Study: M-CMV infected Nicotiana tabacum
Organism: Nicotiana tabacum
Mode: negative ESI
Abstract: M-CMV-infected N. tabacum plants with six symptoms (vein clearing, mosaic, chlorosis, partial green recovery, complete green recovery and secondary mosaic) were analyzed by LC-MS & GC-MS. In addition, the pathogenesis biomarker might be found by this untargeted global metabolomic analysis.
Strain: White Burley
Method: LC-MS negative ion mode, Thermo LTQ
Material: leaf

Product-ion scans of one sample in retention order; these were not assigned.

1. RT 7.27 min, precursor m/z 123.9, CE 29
61.6 100
79.5 91
91.8 3
103.8 4
104.9 11
124.0 72

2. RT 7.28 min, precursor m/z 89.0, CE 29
87.9 9
88.8 100

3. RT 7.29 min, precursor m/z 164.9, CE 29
74.7 22
92.8 21
101.8 77
118.0 19
120.8 85
132.6 32
135.7 26
136.8 100
148.8 73
164.9 39

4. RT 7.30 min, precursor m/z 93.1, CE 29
92.7 100

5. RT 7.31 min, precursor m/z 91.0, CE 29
60.9 1
87.9 1
89.0 1
90.7 100

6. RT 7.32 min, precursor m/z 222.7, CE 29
120.8 3
161.0 4
178.7 100
195.0 7
199.9 6
204.9 9
205.9 7
209.0 19
210.7 19
222.8 23

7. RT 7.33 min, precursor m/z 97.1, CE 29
52.8 4
96.8 100

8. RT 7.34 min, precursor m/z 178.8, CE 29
88.8 5
118.8 3
134.7 100
143.0 7
149.9 3
160.8 13
178.9 4

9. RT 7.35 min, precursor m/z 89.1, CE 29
59.0 1
88.8 100

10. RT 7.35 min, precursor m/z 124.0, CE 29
59.9 3
61.6 95
79.0 12
79.7 100
91.8 3
92.8 3
96.7 3
103.8 6
104.8 34
123.8 93

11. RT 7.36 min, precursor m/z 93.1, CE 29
92.8 100

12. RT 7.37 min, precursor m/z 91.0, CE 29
89.0 1
90.9 100

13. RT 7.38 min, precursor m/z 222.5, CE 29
114.9 3
162.9 5
163.9 3
177.0 7
178.7 100
195.1 7
200.9 7
204.9 22
208.8 35
209.9 11

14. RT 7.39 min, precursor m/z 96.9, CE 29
52.6 4
96.7 100

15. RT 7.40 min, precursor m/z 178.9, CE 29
88.3 2
89.0 2
112.8 3
118.8 5
128.1 2
133.0 3
134.8 100
142.8 10
160.9 19
178.9 4

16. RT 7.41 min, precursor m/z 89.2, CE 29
71.0 100
74.9 57

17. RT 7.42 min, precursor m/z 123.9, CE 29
60.0 4
61.7 100
79.7 95
92.9 3
95.0 3
103.8 7
104.9 16
123.9 84

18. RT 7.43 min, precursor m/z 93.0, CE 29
91.9 5
92.8 100

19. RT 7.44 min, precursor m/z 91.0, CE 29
59.0 1
90.8 100

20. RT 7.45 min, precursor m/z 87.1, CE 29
59.0 1
86.9 100

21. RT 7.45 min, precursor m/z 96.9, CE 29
52.7 2
96.8 100

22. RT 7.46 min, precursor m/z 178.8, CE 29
88.8 3
118.9 7
130.7 4
134.2 15
134.8 100
142.9 7
161.0 25

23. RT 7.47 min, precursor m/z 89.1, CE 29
74.9 1
88.8 100

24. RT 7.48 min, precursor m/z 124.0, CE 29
58.6 2
59.9 7
61.6 100
79.6 70
92.1 5
104.8 19
105.8 3
123.7 65

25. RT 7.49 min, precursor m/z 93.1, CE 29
72.9 100

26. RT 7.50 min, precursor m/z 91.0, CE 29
60.0 1
90.7 100
